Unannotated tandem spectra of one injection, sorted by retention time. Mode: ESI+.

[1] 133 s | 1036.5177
ProductMz: 760.575 531.272 548.299 547.340 1036.510 721.505 546.353 548.356
I: 999 605 350 233 233 224 88 65

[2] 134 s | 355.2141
ProductMz: 331.215 313.205 295.196 263.236 337.276 274.273 245.228 345.228
I: 999 663 219 160 136 114 84 44

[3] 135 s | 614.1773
ProductMz: 569.231 614.179 562.328 555.166 503.253
I: 999 631 296 96 89

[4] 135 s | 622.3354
ProductMz: 616.177 557.163 622.338 498.147
I: 999 279 258 46

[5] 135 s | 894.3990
ProductMz: 894.400 656.170 716.551 638.158 594.168 503.304
I: 999 718 146 72 45 30

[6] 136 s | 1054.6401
ProductMz: 524.370 656.169 894.399 1054.636 184.072 594.168 521.137
I: 999 691 377 187 76 60 53

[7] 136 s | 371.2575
ProductMz: 151.096 333.302 371.258 350.327 350.215
I: 999 633 584 375 104

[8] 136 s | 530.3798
ProductMz: 530.378 471.304 527.380 341.306 184.074 274.275 185.076 347.313 186.078 527.176
I: 999 218 189 105 49 36 35 35 33 15

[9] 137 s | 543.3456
ProductMz: 530.379 471.305 341.306 527.381 347.314 240.100
I: 999 347 212 90 74 47

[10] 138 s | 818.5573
ProductMz: 818.558 672.524 459.280 672.422 562.323
I: 999 621 131 31 28

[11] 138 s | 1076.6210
ProductMz: 1047.735 546.353 1076.618 524.369
I: 999 599 242 185

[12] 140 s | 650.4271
ProductMz: 633.454 616.173 184.073
I: 999 195 187

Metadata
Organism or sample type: Mus musculus
Preparation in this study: Plasma from 10-month-old offspring analysed by untargeted QTOF LC-MS; pooled plasma, experiment pool and lipid standard runs included.
Material: plasma
Treatment: maternal Mediterranean diet plus BPA
Time: 10 months
Title: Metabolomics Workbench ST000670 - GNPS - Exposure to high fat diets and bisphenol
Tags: Metabolomics Workbench, ST000670, MS analysis
MassIVE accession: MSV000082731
